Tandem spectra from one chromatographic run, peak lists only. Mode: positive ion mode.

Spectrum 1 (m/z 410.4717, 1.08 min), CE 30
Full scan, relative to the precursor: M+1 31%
58.8891 6
61.9702 7
75.1052 7
92.0073 17
92.0130 13
285.9996 8
295.9590 8
391.0793 9
399.2162 8
410.4724 100

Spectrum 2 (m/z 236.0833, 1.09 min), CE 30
90.9766 8
178.9886 7
236.0823 100

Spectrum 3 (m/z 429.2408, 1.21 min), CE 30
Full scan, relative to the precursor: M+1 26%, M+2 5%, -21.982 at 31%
92.0057 32
92.0110 100
161.8312 25
297.2741 32

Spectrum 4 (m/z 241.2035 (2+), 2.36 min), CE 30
58.0652 100
59.0685 3
67.0541 3
81.0698 15
84.0805 7
92.0094 3
102.1275 3
123.1165 39
124.1202 2
140.1431 10
241.2033 29
342.2640 67
343.2671 12

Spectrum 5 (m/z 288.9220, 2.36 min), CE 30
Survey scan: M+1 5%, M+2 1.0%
90.9765 100
220.9338 13

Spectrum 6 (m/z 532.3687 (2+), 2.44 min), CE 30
87.0438 18
89.0597 100
92.0103 12
101.0596 6
103.0752 17
116.6924 6
133.0857 52
136.9144 6
147.1015 20
177.1122 10
184.3875 6
191.1284 7
257.0072 7
272.4932 6
646.0117 7
659.8546 7

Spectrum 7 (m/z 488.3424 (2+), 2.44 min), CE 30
80.9475 9
87.0438 20
89.0596 100
90.9765 10
92.0079 7
101.0597 7
103.0751 23
123.5021 5
132.1134 6
133.0858 52
147.1016 24
177.1120 12
191.1277 9
216.9236 14
261.7435 6
294.1754 6
351.4566 6
371.1567 6
432.1121 6
529.8808 6
867.2261 7
915.3054 7

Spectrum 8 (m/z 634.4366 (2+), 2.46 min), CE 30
89.0595 100
92.0099 19
99.1919 10
103.0752 26
133.0857 80
147.1014 27
151.5466 10
158.9630 19
174.1465 10
177.1121 19
190.0991 10
191.1264 11
204.1930 10
208.7241 10
226.9508 38
234.5196 9
242.9131 10
291.4289 9
293.3786 11
309.0225 9
761.7935 11

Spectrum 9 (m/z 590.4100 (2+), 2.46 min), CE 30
85.4332 8
87.0439 30
89.0597 100
92.0103 13
95.3646 10
101.0598 14
103.0752 34
133.0854 65
147.1015 40
161.7219 8
175.0921 9
177.1123 10
191.1285 11
236.1873 10
336.0256 9
445.4409 11
580.4434 11
744.8146 11
819.9396 11
838.3563 11

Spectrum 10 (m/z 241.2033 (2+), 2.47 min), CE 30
57.0698 3
58.0652 100
59.0686 2
81.0697 13
84.0807 8
102.1279 2
123.1164 35
140.1433 11
151.0728 2
241.2034 30
342.2625 64
343.2645 11
464.3728 2

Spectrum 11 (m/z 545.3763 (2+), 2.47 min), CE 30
80.2549 9
84.9270 8
87.0438 17
89.0594 100
101.0593 13
103.0322 13
103.0752 16
113.5353 9
133.0859 54
147.1019 22
177.1122 22
200.2471 8
241.7287 9
254.5048 10
271.5686 10
344.3481 10
358.5776 11
430.4733 11

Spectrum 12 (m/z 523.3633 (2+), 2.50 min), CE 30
87.0438 21
89.0594 100
92.0062 9
92.0112 21
94.0392 8
97.3811 9
101.0590 10
103.0752 13
121.6139 9
124.4562 8
133.0856 47
146.5661 11
147.1017 10
191.1287 11
245.3986 8
305.9789 9
464.1710 10

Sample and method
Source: Mus musculus
Mass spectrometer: Thermo Q Exactive Orbitrap
Run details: treatment: iso-FA 16:0[D7] tracer; genotype: Bckdha knockout; material: differentiated adipocytes (cultured cells); dose: 100 uM; time: 96 h; strain: 3T3-L1; cobalamin: 500 nM
Data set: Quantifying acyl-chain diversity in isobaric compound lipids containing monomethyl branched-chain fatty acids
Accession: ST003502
